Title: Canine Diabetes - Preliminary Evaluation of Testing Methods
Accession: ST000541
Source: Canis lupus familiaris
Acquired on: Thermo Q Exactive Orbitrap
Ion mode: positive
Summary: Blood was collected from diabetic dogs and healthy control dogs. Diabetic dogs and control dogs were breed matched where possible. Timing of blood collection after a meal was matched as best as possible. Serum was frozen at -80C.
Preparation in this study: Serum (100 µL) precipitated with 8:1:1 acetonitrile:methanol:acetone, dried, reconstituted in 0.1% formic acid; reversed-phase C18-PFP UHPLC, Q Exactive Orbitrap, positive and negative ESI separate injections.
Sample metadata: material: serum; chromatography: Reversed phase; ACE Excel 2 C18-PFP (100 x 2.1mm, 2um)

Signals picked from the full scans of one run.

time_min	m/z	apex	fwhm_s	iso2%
10.08	223.169	3.1e5	5	-
10.10	90.507	4.6e5	2	-
10.10	195.137	1.9e5	2	-
10.13	102.006	3.0e5	3	-
10.13	83.517	2.4e5	2	-
10.13	193.973	1.7e5	83	-
10.14	82.022	6.3e5	3	-
10.14	73.532	1.7e5	1	-
10.14	82.537	3.0e5	5	-
10.14	99.014	2.1e5	4	-
10.15	90.507	4.6e5	2	-
10.16	95.044	3.2e5	10	-
10.17	82.022	6.0e5	2	-
10.17	191.164	1.0e6	2	-
10.17	79.018	2.0e5	8	-
10.18	311.146	1.8e5	3	-
10.18	89.507	1.3e6	1	-
10.18	347.229	2.7e5	2	-
10.18	91.504	1.9e5	7	-
10.18	310.200	1.7e5	2	-
10.20	90.507	4.8e5	2	-
10.20	83.517	2.4e5	5	-
10.20	89.507	1.3e6	1	-
10.20	89.008	1.6e5	11	-
10.22	82.022	6.4e5	3	-
10.22	82.537	3.2e5	2	-
10.22	102.006	3.1e5	3	-
10.22	90.507	4.5e5	1	-
10.23	102.061	3.2e5	14	-
10.23	99.014	2.2e5	18	-
10.23	349.257	1.8e5	2	-
10.24	74.060	5.6e5	42	-
10.25	90.507	5.2e5	5	-
10.26	82.022	6.4e5	2	-
10.26	103.037	2.4e5	85	-
10.26	83.517	2.4e5	5	-
10.26	79.018	1.8e5	3	-
10.27	91.504	2.2e5	7	-
10.28	82.537	2.9e5	4	-
10.30	89.507	1.3e6	1	-
10.30	82.022	6.4e5	7	-
10.30	124.543	2.8e5	157	-
10.30	221.091	1.8e5	2	-
10.30	89.008	1.6e5	4	-
10.31	89.507	1.3e6	2	-
10.32	197.088	2.0e5	1	-
10.32	273.169	2.0e5	2	-
10.32	255.158	2.3e5	2	-
10.33	90.507	5.0e5	3	-
10.33	237.147	1.6e5	3	-
10.33	109.101	3.0e5	2	-
10.34	317.210	2.7e5	2	-
10.34	174.067	2.4e5	2	-
10.34	500.378	2.2e5	5	-
10.34	335.221	8.9e5	2	-
10.34	353.231	8.8e5	2	3
10.34	216.606	6.7e5	2	-
10.34	188.070	4.8e5	2	-
10.34	388.268	2.4e5	2	-
10.34	393.224	1.7e5	2	-
10.35	82.537	2.9e5	3	-
10.35	83.517	2.2e5	1	-
10.37	79.018	1.8e5	5	-
10.38	90.507	5.4e5	4	-
10.38	91.504	2.5e5	1	-
10.39	291.216	2.2e5	4	-
10.39	427.265	2.0e5	2	-
10.39	313.197	2.0e5	5	-
10.39	387.273	1.8e5	2	-
10.39	89.008	1.7e5	4	-
10.40	288.216	7.6e5	2	-
10.40	91.504	2.1e5	3	-
10.41	82.022	6.2e5	2	-
10.42	73.532	1.8e5	3	-
10.43	89.507	1.3e6	6	-
10.43	83.517	2.0e5	1	-
10.43	89.008	1.7e5	3	-
10.43	310.200	1.9e5	3	-
10.45	83.517	2.2e5	2	-
10.45	92.522	3.5e5	25	-
10.45	123.080	2.7e5	3	-
10.46	82.537	3.1e5	6	-
10.46	91.504	2.1e5	1	-
10.46	311.145	1.9e5	2	-
10.47	90.507	6.0e5	5	-
10.47	405.283	5.8e5	2	5
10.47	242.632	4.7e5	2	-
10.47	102.006	3.2e5	10	-
10.47	427.265	9.4e5	2	5
10.47	387.273	2.5e5	2	-
10.47	82.022	5.9e5	3	-
10.47	91.504	2.3e5	1	-
10.48	83.517	2.1e5	1	-
10.49	255.122	3.8e5	2	-
10.49	213.148	1.6e5	3	-
10.50	83.517	2.2e5	1	-
10.50	155.106	3.1e5	5	-
10.51	82.022	6.2e5	3	-
10.51	91.504	2.5e5	6	-
10.51	99.014	1.9e5	24	-
10.51	89.008	1.9e5	3	-
10.52	102.061	3.2e5	9	-
10.52	90.507	5.8e5	1	-
10.53	90.507	5.9e5	3	-
10.55	266.172	9.7e5	2	-
10.55	182.598	3.0e5	2	-
10.56	190.086	1.0e6	2	-
10.56	248.167	2.0e5	2	-
10.56	130.065	1.8e5	2	-
10.56	79.018	1.9e5	17	-
10.56	83.517	2.1e5	2	-
10.57	188.070	3.1e5	2	-
10.58	82.022	5.7e5	2	-
10.59	387.273	4.1e5	2	-
10.59	422.310	2.2e5	2	-
10.59	242.632	3.7e5	2	-
10.59	73.532	1.6e5	4	-
10.59	89.507	1.1e6	2	-
10.59	405.283	3.8e5	2	-
10.59	83.517	1.9e5	2	-
10.60	90.507	6.2e5	1	-
10.60	323.145	1.9e5	4	-
10.61	82.022	5.4e5	1	-
10.61	82.537	3.1e5	14	-
10.62	175.075	1.9e5	2	-
10.62	209.153	1.9e5	2	-
10.62	227.163	1.2e6	2	-
10.62	229.143	3.2e5	3	-
10.62	95.044	2.9e5	28	-
10.62	91.504	2.6e5	4	-
10.62	83.517	2.1e5	3	-
10.62	89.008	1.9e5	8	-
10.64	89.507	9.8e5	1	-
10.64	73.532	1.7e5	1	-
10.65	82.022	5.7e5	3	-
10.65	155.143	1.9e5	5	-
10.66	94.546	2.4e5	86	-
10.66	89.507	1.1e6	3	-
10.66	83.517	2.3e5	2	-
10.67	199.180	3.0e5	2	-
10.67	237.086	6.2e5	2	-
10.68	82.022	5.6e5	3	-
10.68	256.107	2.7e5	2	-
10.69	102.007	2.8e5	3	-
10.69	214.179	2.4e5	13	-
10.70	208.080	3.7e5	2	-
10.70	295.153	3.1e5	2	-
10.70	210.185	4.0e5	2	-
10.70	90.507	6.6e5	7	-
10.71	82.537	2.7e5	3	-
10.71	236.161	2.3e5	13	-
10.72	89.507	1.0e6	2	-
10.73	558.420	2.1e5	5	-
10.73	218.153	6.9e5	3	-
10.73	82.022	5.9e5	3	-
10.73	83.517	2.1e5	5	-
10.73	89.008	2.0e5	5	-
10.73	102.008	1.6e5	2	-
10.75	73.532	1.7e5	5	-
10.76	90.507	7.5e5	3	-
10.76	82.537	3.2e5	3	-
10.76	102.061	3.2e5	10	-
10.76	353.231	2.8e5	2	-
10.76	335.220	2.7e5	2	-
10.77	92.522	3.3e5	12	-
10.77	79.018	2.0e5	7	-
10.78	91.504	3.1e5	13	-
10.79	89.507	1.0e6	2	-
10.79	102.007	2.7e5	3	-
10.80	327.140	1.6e5	2	-
10.80	74.060	5.9e5	25	-
10.81	90.507	7.3e5	3	-
10.81	79.018	1.7e5	2	-
10.82	82.022	5.1e5	1	-
10.84	102.007	2.8e5	4	-
10.84	82.022	5.1e5	1	-
10.85	79.018	1.8e5	7	-
10.85	89.008	2.2e5	3	-
10.86	82.022	5.6e5	2	-
10.86	83.517	2.1e5	2	-
10.86	102.061	2.9e5	6	-
10.87	187.126	4.5e5	3	-
10.87	358.258	3.2e5	2	-
10.88	112.075	5.7e5	2	-
10.88	148.549	5.1e5	2	-
10.88	86.096	4.0e5	2	-
10.88	147.569	3.4e5	2	-
10.88	215.578	2.9e5	2	-
10.88	213.148	2.1e5	2	-
10.88	136.062	1.7e5	2	-
10.88	255.064	1.7e5	2	-
10.88	199.107	4.3e5	2	-
10.88	127.056	2.9e5	2	-
10.88	352.153	2.5e5	3	-
10.88	311.127	2.3e5	2	-
10.88	296.091	2.2e5	2	-
10.88	231.158	1.9e5	2	-
10.88	251.127	1.6e5	2	-
10.88	82.537	2.9e5	6	-
10.88	467.094	1.9e5	2	-
